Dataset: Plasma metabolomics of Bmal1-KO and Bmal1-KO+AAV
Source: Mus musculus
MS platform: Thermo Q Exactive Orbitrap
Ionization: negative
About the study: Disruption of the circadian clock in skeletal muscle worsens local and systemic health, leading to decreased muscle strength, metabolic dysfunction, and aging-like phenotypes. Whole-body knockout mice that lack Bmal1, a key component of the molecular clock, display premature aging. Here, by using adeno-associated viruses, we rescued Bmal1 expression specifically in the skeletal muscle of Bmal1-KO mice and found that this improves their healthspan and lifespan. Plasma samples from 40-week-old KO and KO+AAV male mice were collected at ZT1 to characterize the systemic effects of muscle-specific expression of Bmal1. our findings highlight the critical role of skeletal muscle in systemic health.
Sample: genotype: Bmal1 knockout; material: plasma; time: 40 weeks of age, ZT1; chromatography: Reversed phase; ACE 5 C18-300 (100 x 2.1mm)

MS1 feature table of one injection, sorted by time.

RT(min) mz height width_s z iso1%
11.19 351.054 9.3e4 3 1 18
11.20 262.145 3.2e5 3 1 16
11.20 321.147 9.3e4 9 - -
11.21 238.108 1.4e5 3 1 12
11.21 403.046 1.1e5 3 1 18
11.22 359.189 4.9e5 4 1 21
11.22 173.118 3.7e5 5 1 10
11.22 397.220 8.9e4 3 1 24
11.22 365.033 1.0e5 3 1 17
11.23 241.144 1.4e5 4 1 15
11.23 215.165 3.6e5 3 1 13
11.24 226.145 2.2e5 5 1 16
11.27 393.228 2.2e5 3 1 24
11.27 180.079 2.2e5 4 - -
11.28 247.059 5.9e5 4 1 12
11.28 181.088 1.1e5 4 - -
11.28 264.049 1.4e5 3 1 12
11.29 307.130 2.3e5 3 1 14
11.29 190.051 1.2e5 3 1 14
11.29 269.045 4.0e5 3 1 15
11.29 407.280 1.3e5 3 1 27
11.29 453.286 8.9e4 3 1 30
11.31 342.138 2.5e5 3 1 19
11.32 285.171 9.1e4 3 1 13
11.32 248.960 3.2e5 29 - -
11.32 240.059 1.6e5 3 - -
11.32 223.028 1.2e5 3 - -
11.32 241.056 8.7e4 3 1 11
11.33 288.145 2.7e5 3 1 17
11.33 214.072 2.0e5 3 1 8
11.33 213.015 9.2e4 4 - -
11.33 384.935 9.3e4 28 - -
11.34 316.947 1.8e5 28 - -
11.34 253.106 1.6e5 3 - -
11.35 270.171 3.5e5 3 1 18
11.36 211.134 1.5e5 3 1 13
11.36 169.087 1.4e5 4 1 11
11.37 199.134 1.4e5 7 1 13
11.37 243.102 2.8e5 3 1 16
11.41 165.092 4.4e5 3 1 11
11.41 253.144 1.7e5 4 1 17
11.42 227.129 8.4e4 12 1 16
11.44 294.132 1.6e5 3 1 17
11.44 129.976 1.5e5 29 - -
11.44 288.145 2.2e5 3 1 14
11.45 214.072 2.2e5 3 1 9
11.45 171.066 1.5e5 3 1 9
11.45 255.160 1.4e5 4 1 17
11.46 255.121 4.6e5 3 1 13
11.48 251.092 1.2e5 3 1 15
11.48 192.945 2.1e5 3 1 8
11.49 256.939 4.0e5 3 1 9
11.49 144.962 2.7e5 3 1 7
11.50 221.082 2.3e5 3 1 14
11.50 451.270 2.1e5 3 1 28
11.50 250.145 5.5e5 3 1 14
11.50 301.120 1.0e5 4 - -
11.51 580.324 1.0e5 3 1 32
11.53 213.150 1.0e5 2 - -
11.53 319.116 8.8e4 1 - -
11.53 349.101 3.0e5 7 - -
11.53 468.086 1.5e5 1 1 20
11.53 376.137 1.1e5 1 - -
11.53 190.324 1.1e5 1 - -
11.54 400.099 6.5e5 2 1 21
11.54 245.118 2.3e5 2 - -
11.54 394.081 3.4e5 2 1 16
11.54 348.085 1.8e5 2 - -
11.54 378.104 1.1e5 2 1 25
11.54 538.241 2.1e5 2 1 27
11.54 285.207 2.1e5 2 - -
11.54 360.112 9.2e4 2 - -
11.54 613.208 8.7e4 4 - -
11.55 98.995 1.2e5 1 - -
11.55 619.224 2.7e5 2 1 34
11.55 190.322 4.8e5 2 - -
11.55 263.674 1.6e5 1 - -
11.55 554.245 1.5e5 2 - -
11.56 310.130 1.4e5 3 - -
11.56 300.101 4.9e5 3 - -
11.56 98.995 2.5e5 1 - -
11.56 190.272 2.3e5 3 - -
11.56 832.332 2.3e5 2 1 60
11.56 302.097 1.9e5 3 - -
11.56 103.055 8.5e4 3 - -
11.56 567.210 3.7e5 2 - -
11.56 118.066 2.7e5 2 - -
11.56 189.827 2.3e5 2 - -
11.57 449.149 6.4e5 6 - -
11.58 877.361 7.0e5 2 1 50
11.58 252.131 2.7e5 4 - -
11.58 606.222 1.6e5 2 - -
11.58 916.371 2.9e5 2 1 60
11.58 146.061 1.8e5 3 - -
11.58 450.154 1.3e5 6 - -
11.59 955.383 1.2e5 1 - -
11.59 186.056 5.7e5 3 1 16
11.59 361.093 2.2e5 3 - -
11.59 130.066 1.5e5 3 - -
11.59 348.168 1.1e5 1 - -
